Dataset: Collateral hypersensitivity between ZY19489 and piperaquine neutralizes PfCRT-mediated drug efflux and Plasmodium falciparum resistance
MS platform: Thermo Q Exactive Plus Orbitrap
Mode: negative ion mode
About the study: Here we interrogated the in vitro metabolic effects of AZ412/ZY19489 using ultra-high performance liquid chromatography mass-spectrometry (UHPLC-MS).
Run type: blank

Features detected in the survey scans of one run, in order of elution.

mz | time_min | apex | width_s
309.211 | 1.64 | 1.0e5 | 150
250.130 | 1.65 | 8.2e4 | 237
199.038 | 1.65 | 7.1e4 | 4
209.067 | 1.66 | 1.8e5 | 4
116.072 | 1.70 | 1.2e5 | 8
165.077 | 1.88 | 1.2e5 | 5
225.098 | 1.88 | 1.1e5 | 6
300.127 | 2.06 | 8.9e4 | 168
239.033 | 3.35 | 1.0e5 | 6
89.024 | 4.53 | 3.6e5 | 52
96.970 | 4.80 | 5.7e4 | 43
164.072 | 6.44 | 6.6e4 | 9
232.975 | 6.68 | 9.2e4 | 85
116.929 | 7.04 | 3.1e5 | 390
264.160 | 7.22 | 2.2e5 | 5
324.182 | 7.22 | 5.9e4 | 6
202.145 | 7.25 | 5.7e4 | 7
160.935 | 7.30 | 2.4e5 | 359
159.939 | 7.30 | 7.5e4 | 69
249.978 | 7.32 | 1.6e5 | 147
291.989 | 7.32 | 1.2e5 | 32
104.021 | 7.32 | 6.5e4 | 34
263.994 | 7.32 | 5.6e4 | 29
155.002 | 7.33 | 2.0e5 | 56
105.017 | 7.33 | 1.4e5 | 34
418.833 | 7.33 | 5.9e4 | 57
299.006 | 7.37 | 8.0e4 | 24
304.230 | 7.40 | 3.1e5 | 8
290.215 | 7.40 | 1.1e5 | 8
100.934 | 7.40 | 9.5e4 | 49
234.976 | 7.40 | 6.9e4 | 55
130.944 | 7.41 | 8.3e4 | 45
303.234 | 7.41 | 6.4e4 | 8
202.987 | 7.43 | 1.6e5 | 75
235.119 | 7.43 | 8.4e4 | 109
218.103 | 7.44 | 3.1e5 | 5
208.075 | 7.44 | 1.1e5 | 5
204.124 | 7.45 | 9.4e4 | 4
285.255 | 7.46 | 7.9e4 | 6
238.107 | 7.47 | 1.2e5 | 5
218.101 | 7.47 | 8.9e4 | 6
310.218 | 7.47 | 8.1e4 | 4
172.134 | 7.50 | 1.6e5 | 5
119.035 | 7.50 | 1.5e5 | 3
289.213 | 7.50 | 7.6e4 | 6
109.009 | 7.51 | 3.6e5 | 16
131.010 | 7.51 | 3.1e5 | 9
310.203 | 7.51 | 2.5e5 | 4
175.017 | 7.51 | 2.2e5 | 18
110.008 | 7.51 | 2.1e5 | 9
174.021 | 7.51 | 1.8e5 | 18
157.010 | 7.51 | 1.4e5 | 8
296.187 | 7.51 | 8.1e4 | 10
156.013 | 7.51 | 6.9e4 | 5
111.004 | 7.52 | 4.5e5 | 9
157.007 | 7.52 | 2.6e5 | 17
129.015 | 7.52 | 2.4e5 | 14
156.011 | 7.52 | 1.8e5 | 17
130.014 | 7.52 | 1.3e5 | 8
173.022 | 7.52 | 1.3e5 | 24
128.018 | 7.52 | 1.2e5 | 11
167.014 | 7.52 | 9.9e4 | 4
345.276 | 7.52 | 9.8e4 | 8
177.013 | 7.52 | 8.6e4 | 9
172.025 | 7.52 | 8.5e4 | 24
155.014 | 7.52 | 7.5e4 | 17
123.007 | 7.52 | 7.2e4 | 22
188.037 | 7.52 | 7.2e4 | 22
176.017 | 7.52 | 7.0e4 | 17
120.027 | 7.52 | 6.5e4 | 24
189.033 | 7.52 | 6.3e4 | 17
181.072 | 7.53 | 1.7e5 | 124
108.012 | 7.53 | 1.6e5 | 22
96.970 | 7.54 | 3.3e5 | 73
121.011 | 7.54 | 2.1e5 | 29
175.098 | 7.54 | 1.9e5 | 105
101.005 | 7.54 | 1.9e5 | 108
85.008 | 7.54 | 1.9e5 | 10
219.087 | 7.54 | 1.5e5 | 6
107.013 | 7.54 | 1.2e5 | 14
125.023 | 7.54 | 9.7e4 | 13
111.007 | 7.54 | 6.7e4 | 16
120.015 | 7.55 | 5.7e4 | 24
135.030 | 7.55 | 5.5e4 | 39
258.207 | 7.57 | 6.9e4 | 53
272.223 | 7.58 | 7.9e4 | 71
119.035 | 7.59 | 2.6e5 | 6
117.019 | 7.59 | 8.5e4 | 104
142.979 | 7.59 | 6.4e4 | 13
320.244 | 7.60 | 6.0e4 | 61
242.213 | 7.61 | 5.6e4 | 54
228.197 | 7.62 | 7.3e4 | 85
119.035 | 7.63 | 2.5e5 | 6
105.019 | 7.63 | 2.4e5 | 55
154.015 | 7.71 | 4.3e5 | 44
195.811 | 7.71 | 1.8e5 | 6
116.973 | 7.71 | 1.3e5 | 6
211.074 | 7.71 | 7.9e4 | 7
92.928 | 7.71 | 7.4e4 | 4
197.808 | 7.72 | 2.2e5 | 5
208.075 | 7.72 | 1.2e5 | 7
153.018 | 7.72 | 1.1e5 | 40
199.805 | 7.72 | 1.1e5 | 4
167.031 | 7.73 | 7.3e4 | 68
264.137 | 7.74 | 7.8e4 | 6
119.035 | 7.77 | 2.4e5 | 4
219.087 | 7.77 | 1.7e5 | 13
161.026 | 7.82 | 6.1e4 | 22
171.028 | 7.86 | 4.3e5 | 3
119.035 | 7.87 | 4.2e5 | 6
115.021 | 7.88 | 4.2e5 | 6
133.031 | 7.88 | 3.5e5 | 7
137.023 | 7.88 | 1.7e5 | 7
201.038 | 7.88 | 1.6e5 | 4
134.031 | 7.88 | 1.2e5 | 7
181.030 | 7.88 | 1.2e5 | 6
114.024 | 7.88 | 1.0e5 | 6
132.035 | 7.88 | 9.2e4 | 6
187.042 | 7.88 | 9.0e4 | 7
157.012 | 7.89 | 1.3e5 | 9
179.034 | 7.89 | 9.4e4 | 7
180.033 | 7.89 | 5.9e4 | 6
190.053 | 7.90 | 1.1e5 | 108
173.026 | 7.91 | 1.4e5 | 26
178.973 | 7.93 | 6.7e4 | 56
94.981 | 7.95 | 1.6e5 | 4
281.041 | 7.97 | 5.7e4 | 5
210.039 | 7.99 | 6.4e4 | 5
219.087 | 8.02 | 2.3e5 | 13
119.035 | 8.03 | 2.5e5 | 6
152.019 | 8.07 | 5.2e5 | 54
185.043 | 8.07 | 1.0e5 | 80
218.103 | 8.07 | 9.6e4 | 28
318.246 | 8.07 | 5.9e4 | 69
119.016 | 8.08 | 8.5e4 | 110
173.026 | 8.10 | 1.3e5 | 4
158.082 | 8.12 | 1.5e5 | 123
219.087 | 8.17 | 2.4e5 | 8
133.051 | 8.18 | 8.1e4 | 9
119.035 | 8.19 | 2.2e5 | 15
142.020 | 8.22 | 1.6e5 | 120
198.022 | 8.25 | 1.1e5 | 94
219.087 | 8.31 | 2.6e5 | 8
205.072 | 8.31 | 5.8e4 | 4
134.047 | 8.36 | 9.5e4 | 23
217.003 | 8.37 | 4.8e5 | 156
223.020 | 8.37 | 1.8e5 | 108
151.023 | 8.37 | 1.8e5 | 123
173.026 | 8.37 | 1.5e5 | 82
99.045 | 8.37 | 1.1e5 | 121
161.026 | 8.37 | 7.6e4 | 101
209.004 | 8.37 | 6.4e4 | 99
218.103 | 8.38 | 8.8e4 | 11
205.053 | 8.38 | 8.2e4 | 122
149.043 | 8.38 | 7.6e4 | 100
176.037 | 8.43 | 4.5e5 | 122
219.087 | 8.43 | 3.0e5 | 9
151.020 | 8.43 | 1.8e5 | 96
150.023 | 8.43 | 1.4e5 | 96
196.026 | 8.43 | 1.4e5 | 98
199.018 | 8.43 | 1.1e5 | 94
146.027 | 8.43 | 9.5e4 | 129
133.009 | 8.43 | 7.8e4 | 109
119.035 | 8.45 | 2.0e5 | 13
189.058 | 8.45 | 8.5e4 | 110
205.072 | 8.49 | 6.0e4 | 6
219.087 | 8.50 | 2.8e5 | 9
134.047 | 8.51 | 8.8e4 | 6
205.072 | 8.53 | 5.5e4 | 3
205.072 | 8.61 | 6.4e4 | 15
132.013 | 8.61 | 5.5e4 | 113
119.035 | 8.68 | 1.7e5 | 7
134.047 | 8.68 | 9.0e4 | 57
175.042 | 8.69 | 5.1e5 | 125
219.087 | 8.69 | 3.0e5 | 6
174.045 | 8.69 | 1.1e5 | 122
204.124 | 8.74 | 6.7e4 | 47
150.056 | 8.75 | 8.2e4 | 87
218.103 | 8.81 | 8.8e4 | 68
219.087 | 8.82 | 3.1e5 | 9
127.001 | 8.84 | 3.2e5 | 108
112.986 | 8.85 | 7.1e4 | 109
205.072 | 8.85 | 6.7e4 | 5
197.022 | 8.88 | 1.4e5 | 89
219.087 | 8.94 | 2.8e5 | 4
119.035 | 8.94 | 1.5e5 | 11
205.072 | 8.94 | 6.8e4 | 6
191.037 | 8.95 | 5.8e4 | 124
219.087 | 8.99 | 2.9e5 | 3
205.072 | 8.99 | 6.6e4 | 9
204.124 | 9.02 | 6.5e4 | 4
179.015 | 9.05 | 5.6e4 | 23
177.021 | 9.12 | 1.1e5 | 165
219.087 | 9.13 | 3.1e5 | 13
159.066 | 9.15 | 1.5e5 | 117
105.017 | 9.22 | 2.1e5 | 88
104.021 | 9.22 | 1.1e5 | 85
133.992 | 9.22 | 7.5e4 | 6
204.124 | 9.22 | 6.9e4 | 4
205.072 | 9.27 | 6.7e4 | 10
87.009 | 9.28 | 8.2e4 | 93
204.124 | 9.33 | 7.0e4 | 16
140.108 | 9.36 | 1.0e5 | 178
146.966 | 9.37 | 2.0e5 | 6
326.193 | 9.39 | 2.6e5 | 6
143.991 | 9.39 | 1.0e5 | 8
243.899 | 9.39 | 6.7e4 | 6
100.040 | 9.45 | 2.3e5 | 76
205.072 | 9.49 | 5.9e4 | 7
85.029 | 9.50 | 1.2e5 | 48
306.192 | 10.01 | 9.4e4 | 317
280.177 | 10.06 | 1.0e5 | 165
322.187 | 10.06 | 8.7e4 | 183
308.208 | 10.09 | 1.2e5 | 123
157.087 | 10.21 | 5.1e5 | 13
175.042 | 10.21 | 2.4e5 | 11
217.003 | 10.54 | 4.8e5 | 13
145.051 | 10.54 | 2.4e5 | 7
160.936 | 10.63 | 1.3e5 | 224
177.021 | 10.85 | 6.1e4 | 3
133.051 | 10.96 | 1.0e5 | 17
219.087 | 11.10 | 1.6e5 | 4
218.103 | 11.13 | 7.4e4 | 3
177.021 | 11.19 | 5.8e4 | 10
218.103 | 11.20 | 9.2e4 | 5
218.104 | 11.26 | 9.0e4 | 7
147.066 | 11.29 | 1.8e5 | 7
179.015 | 11.34 | 5.6e4 | 16
205.072 | 11.38 | 6.8e4 | 37
179.015 | 11.38 | 5.6e4 | 5
179.015 | 11.46 | 6.1e4 | 8
116.035 | 11.53 | 2.2e5 | 24
205.072 | 11.69 | 6.4e4 | 9
171.066 | 11.70 | 4.0e5 | 12
127.040 | 11.72 | 5.7e4 | 14
179.015 | 11.74 | 6.5e4 | 41
205.072 | 11.74 | 6.3e4 | 3
226.145 | 11.79 | 5.3e5 | 143
174.899 | 11.82 | 1.1e5 | 6
172.901 | 11.82 | 1.0e5 | 6
205.072 | 11.85 | 8.1e4 | 7
153.016 | 11.90 | 4.3e5 | 115
152.019 | 11.90 | 3.2e5 | 174
177.077 | 11.90 | 3.0e5 | 67
154.015 | 11.90 | 7.4e4 | 59
205.072 | 11.93 | 8.9e4 | 4
133.009 | 11.95 | 8.2e4 | 174
155.011 | 11.97 | 1.0e5 | 55
198.022 | 11.97 | 6.1e4 | 52
199.018 | 12.03 | 6.1e4 | 53
116.035 | 12.05 | 2.9e5 | 30
205.072 | 12.05 | 9.9e4 | 7
239.091 | 12.08 | 6.8e4 | 32
262.130 | 12.17 | 7.2e4 | 31
205.072 | 12.18 | 9.8e4 | 8
209.059 | 12.22 | 6.3e4 | 42
205.072 | 12.24 | 9.7e4 | 4
344.281 | 12.32 | 1.0e5 | 7
179.015 | 12.32 | 6.2e4 | 6
205.072 | 12.33 | 1.0e5 | 17
246.135 | 12.33 | 9.5e4 | 145
155.035 | 12.37 | 2.8e5 | 6
111.045 | 12.37 | 1.1e5 | 6
201.026 | 12.37 | 6.0e4 | 27
261.060 | 12.37 | 5.9e4 | 6
202.988 | 12.39 | 2.5e5 | 24
218.104 | 12.39 | 1.4e5 | 100
299.006 | 12.39 | 1.4e5 | 22
179.015 | 12.39 | 6.7e4 | 7
151.040 | 12.41 | 1.0e5 | 6
245.034 | 12.53 | 1.7e5 | 41
179.015 | 12.53 | 7.5e4 | 14
142.059 | 12.59 | 6.4e4 | 36
219.143 | 12.61 | 1.3e5 | 243
204.124 | 12.63 | 6.2e4 | 100
207.049 | 12.67 | 1.2e5 | 29
183.028 | 12.68 | 1.1e5 | 29
142.051 | 12.75 | 1.2e5 | 19
200.166 | 12.76 | 1.5e5 | 49
115.004 | 12.77 | 1.6e5 | 12
178.018 | 12.77 | 5.9e4 | 6
179.015 | 12.78 | 7.0e4 | 7
183.066 | 12.82 | 7.6e4 | 6
179.015 | 12.82 | 6.6e4 | 3
289.214 | 12.86 | 5.5e4 | 85
173.101 | 12.88 | 9.9e4 | 89
229.192 | 12.88 | 5.8e4 | 51
169.048 | 12.89 | 4.6e5 | 41
147.047 | 12.89 | 7.6e4 | 245
168.067 | 12.92 | 3.7e5 | 75
150.024 | 12.92 | 1.4e5 | 171
161.082 | 12.92 | 1.3e5 | 12
131.014 | 12.93 | 8.2e4 | 172
244.192 | 12.93 | 7.2e4 | 35
261.134 | 12.94 | 6.4e4 | 73
205.072 | 12.95 | 8.3e4 | 28
178.018 | 12.97 | 5.5e4 | 30
159.030 | 13.00 | 2.5e5 | 10
195.027 | 13.00 | 1.7e5 | 156
205.072 | 13.06 | 7.9e4 | 23
218.103 | 13.09 | 9.0e4 | 8
179.015 | 13.09 | 8.8e4 | 36
218.103 | 13.17 | 8.5e4 | 4
234.135 | 13.18 | 1.0e5 | 85
189.077 | 13.23 | 1.3e5 | 14
218.103 | 13.23 | 8.5e4 | 4
151.020 | 13.24 | 2.0e5 | 172
196.026 | 13.24 | 1.8e5 | 166
193.034 | 13.24 | 6.4e4 | 102
147.030 | 13.25 | 3.5e5 | 7
197.023 | 13.25 | 1.9e5 | 166
195.030 | 13.27 | 6.8e4 | 162
240.033 | 13.28 | 6.3e4 | 97
258.208 | 13.33 | 1.3e5 | 23
147.066 | 13.34 | 1.2e5 | 18
133.014 | 13.35 | 3.1e5 | 6
243.208 | 13.37 | 6.0e4 | 14
202.109 | 13.38 | 1.2e5 | 21
303.229 | 13.38 | 8.4e4 | 16
173.046 | 13.39 | 5.8e4 | 20
227.177 | 13.40 | 5.6e4 | 71
112.041 | 13.44 | 3.4e5 | 11
246.057 | 13.44 | 6.1e4 | 12
218.065 | 13.45 | 2.2e5 | 12
217.069 | 13.45 | 1.1e5 | 11
191.093 | 13.46 | 4.9e5 | 3
228.197 | 13.49 | 3.6e5 | 27
117.056 | 13.50 | 3.3e5 | 21
131.035 | 13.53 | 3.3e5 | 8
171.066 | 13.53 | 2.6e5 | 12
174.957 | 13.54 | 5.2e5 | 23
218.103 | 13.55 | 1.0e5 | 42
150.056 | 13.55 | 6.3e4 | 95
178.018 | 13.55 | 5.8e4 | 6
154.087 | 13.56 | 3.3e5 | 26
159.066 | 13.56 | 2.8e5 | 16
178.018 | 13.59 | 5.9e4 | 9
179.015 | 13.61 | 9.0e4 | 14
240.124 | 13.64 | 6.5e4 | 33
112.986 | 13.65 | 3.1e5 | 10
188.093 | 13.65 | 1.3e5 | 11
242.213 | 13.65 | 9.8e4 | 20
161.046 | 13.73 | 4.0e5 | 14
153.056 | 13.76 | 8.6e4 | 26
165.038 | 13.76 | 5.6e4 | 143
197.082 | 13.77 | 9.3e4 | 9
217.089 | 13.77 | 8.7e4 | 13
275.170 | 13.78 | 5.9e4 | 40
305.103 | 13.79 | 8.6e4 | 9
254.104 | 13.80 | 7.4e4 | 7
219.085 | 13.80 | 7.4e4 | 11
304.107 | 13.80 | 6.7e4 | 9
261.096 | 13.80 | 6.0e4 | 10
130.051 | 13.82 | 2.9e5 | 11
179.015 | 13.83 | 7.6e4 | 6
233.159 | 13.84 | 5.6e4 | 23
221.023 | 13.85 | 1.6e5 | 95
219.124 | 13.85 | 7.4e4 | 41
178.018 | 13.85 | 6.3e4 | 8
158.082 | 13.86 | 1.4e5 | 17
222.114 | 13.86 | 6.2e4 | 10
264.034 | 13.87 | 6.1e4 | 86
237.041 | 13.88 | 6.0e4 | 92
238.038 | 13.90 | 1.1e5 | 97
179.015 | 13.90 | 8.1e4 | 4
232.155 | 13.91 | 4.3e5 | 25
220.027 | 13.91 | 1.9e5 | 95
194.030 | 13.91 | 1.7e5 | 156
262.038 | 13.91 | 1.5e5 | 61
263.035 | 13.91 | 9.6e4 | 51
176.020 | 13.91 | 5.5e4 | 99
239.034 | 13.92 | 9.5e4 | 96
219.030 | 13.94 | 9.1e4 | 97
261.042 | 13.95 | 8.8e4 | 36
178.018 | 13.95 | 6.5e4 | 9
218.031 | 13.96 | 1.9e5 | 76
179.015 | 13.96 | 8.6e4 | 5
255.124 | 13.96 | 5.6e4 | 7
219.028 | 13.98 | 1.5e5 | 70
217.035 | 13.98 | 1.0e5 | 55
182.119 | 13.98 | 6.2e4 | 82
297.135 | 13.99 | 4.2e5 | 5
357.156 | 13.99 | 2.2e5 | 6
132.013 | 13.99 | 6.3e4 | 172
200.953 | 14.00 | 4.5e5 | 2
394.885 | 14.00 | 6.4e4 | 3
176.961 | 14.01 | 5.0e5 | 2
147.030 | 14.01 | 4.5e5 | 4
130.944 | 14.01 | 8.9e4 | 40
288.967 | 14.01 | 7.6e4 | 4
245.959 | 14.01 | 7.5e4 | 5
287.971 | 14.01 | 6.2e4 | 5
177.040 | 14.02 | 2.0e5 | 5
246.956 | 14.02 | 1.3e5 | 5
248.951 | 14.02 | 1.1e5 | 4
186.077 | 14.02 | 9.7e4 | 8
117.019 | 14.02 | 8.4e4 | 9
199.007 | 14.02 | 7.8e4 | 10
159.030 | 14.02 | 7.0e4 | 9
270.171 | 14.03 | 2.5e5 | 8
